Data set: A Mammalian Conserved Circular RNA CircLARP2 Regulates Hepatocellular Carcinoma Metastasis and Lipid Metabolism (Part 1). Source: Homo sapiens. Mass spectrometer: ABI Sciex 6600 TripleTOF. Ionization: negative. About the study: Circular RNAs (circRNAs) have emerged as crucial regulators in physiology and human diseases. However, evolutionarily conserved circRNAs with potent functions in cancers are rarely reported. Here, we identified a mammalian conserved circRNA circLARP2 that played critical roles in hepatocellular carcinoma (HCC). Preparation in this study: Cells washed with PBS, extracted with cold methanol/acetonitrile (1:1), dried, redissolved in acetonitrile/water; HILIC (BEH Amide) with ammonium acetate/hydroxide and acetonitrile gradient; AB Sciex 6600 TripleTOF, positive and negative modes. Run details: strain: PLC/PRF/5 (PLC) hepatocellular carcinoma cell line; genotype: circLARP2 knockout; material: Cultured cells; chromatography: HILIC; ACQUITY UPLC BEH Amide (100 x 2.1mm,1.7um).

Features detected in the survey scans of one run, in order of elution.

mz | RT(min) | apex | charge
97.0038 | 3.01 | 6.9e3 | -
479.1467 | 3.01 | 5.6e3 | -
401.1654 | 3.01 | 4.8e3 | 1
164.0556 | 3.01 | 2.4e3 | -
390.1024 | 3.01 | 2.0e3 | -
331.0772 | 3.02 | 2.4e3 | 1
229.0635 | 3.02 | 1.6e3 | -
552.3075 | 3.04 | 4.3e3 | 1
119.0358 | 3.04 | 3.8e3 | -
602.3036 | 3.04 | 3.4e3 | 1
206.0794 | 3.04 | 1.7e3 | -
297.0802 | 3.04 | 1.1e3 | -
552.3118 | 3.05 | 6.0e3 | 1
894.5728 | 3.05 | 1.3e3 | 1
896.5884 | 3.06 | 7.0e3 | 1
464.3131 | 3.06 | 3.3e3 | -
347.2415 | 3.06 | 2.5e3 | 1
554.3193 | 3.06 | 2.2e3 | -
305.0591 | 3.07 | 3.1e3 | -
578.3056 | 3.07 | 2.2e3 | -
303.1385 | 3.07 | 2.0e3 | -
868.5595 | 3.07 | 1.3e3 | -
462.2985 | 3.09 | 4.3e3 | 1
303.1347 | 3.09 | 1.7e3 | -
261.0542 | 3.09 | 1.1e3 | -
371.2544 | 3.10 | 4.1e3 | -
359.0761 | 3.10 | 3.4e3 | 1
328.1196 | 3.10 | 3.2e3 | -
504.3091 | 3.11 | 2.5e3 | 1
494.2379 | 3.11 | 1.5e3 | -
492.3105 | 3.11 | 1.2e3 | 1
318.0903 | 3.12 | 5.9e3 | 1
321.0919 | 3.12 | 4.0e3 | -
554.3080 | 3.12 | 1.8e3 | -
406.0388 | 3.12 | 1.6e3 | -
218.0928 | 3.12 | 1.4e3 | -
343.0889 | 3.14 | 6.1e3 | 1
233.0932 | 3.14 | 5.8e3 | -
220.0637 | 3.14 | 3.5e3 | 1
310.1148 | 3.14 | 2.6e3 | -
319.0914 | 3.14 | 1.2e3 | -
251.0646 | 3.15 | 1.1e3 | -
337.0756 | 3.16 | 1.0e3 | -
94.9243 | 3.17 | 4.4e3 | -
582.2343 | 3.17 | 1.5e3 | 1
579.3929 | 3.17 | 1.4e3 | 1
500.2783 | 3.18 | 7.0e3 | 1
154.0622 | 3.18 | 2.3e3 | -
157.1239 | 3.18 | 1.1e3 | -
250.0593 | 3.21 | 8.4e3 | 1
136.8908 | 3.21 | 7.5e3 | -
294.1334 | 3.21 | 3.5e3 | -
297.0991 | 3.21 | 3.2e3 | -
409.3436 | 3.21 | 2.8e3 | 1
498.2627 | 3.21 | 1.2e3 | -
332.0794 | 3.22 | 3.3e3 | -
99.9252 | 3.22 | 2.9e3 | -
334.0718 | 3.22 | 1.3e3 | -
536.2521 | 3.22 | 1.3e3 | 1
476.2761 | 3.22 | 1.1e3 | -
352.2236 | 3.22 | 1.1e3 | -
92.9275 | 3.24 | 6.4e3 | -
630.3856 | 3.24 | 2.3e3 | -
148.8626 | 3.24 | 1.6e3 | -
436.9527 | 3.25 | 5.2e3 | 1
245.0947 | 3.25 | 3.8e3 | -
231.0798 | 3.25 | 3.6e3 | 1
132.8875 | 3.25 | 2.4e3 | -
452.2758 | 3.26 | 7.7e3 | 1
197.0926 | 3.26 | 3.0e3 | -
268.8035 | 3.26 | 1.2e3 | -
383.3247 | 3.26 | 1.1e3 | -
909.5507 | 3.27 | 8.7e3 | 1
911.5635 | 3.27 | 6.4e3 | 1
227.0127 | 3.27 | 6.3e3 | -
450.2624 | 3.27 | 3.2e3 | 1
367.1320 | 3.27 | 2.3e3 | 1
183.0212 | 3.27 | 1.5e3 | -
220.0996 | 3.27 | 1.5e3 | -
907.5391 | 3.29 | 2.8e3 | 1
367.1273 | 3.29 | 2.4e3 | 1
897.5512 | 3.29 | 1.9e3 | -
941.4927 | 3.29 | 1.3e3 | 1
806.5067 | 3.29 | 1.1e3 | -
871.5358 | 3.30 | 7.8e3 | 1
881.5207 | 3.30 | 6.9e3 | 1
873.5554 | 3.30 | 6.5e3 | -
333.1114 | 3.30 | 3.0e3 | -
943.5070 | 3.30 | 2.6e3 | 1
899.5719 | 3.30 | 2.2e3 | 1
869.5180 | 3.30 | 1.7e3 | -
228.0192 | 3.30 | 1.1e3 | -
152.0341 | 3.30 | 1.1e3 | -
596.4051 | 3.31 | 5.1e3 | 1
318.0912 | 3.31 | 4.9e3 | 1
141.9790 | 3.31 | 4.0e3 | -
190.0362 | 3.31 | 3.6e3 | 1
875.5630 | 3.31 | 2.8e3 | 1
856.5087 | 3.31 | 2.6e3 | -
890.5843 | 3.31 | 2.6e3 | 1
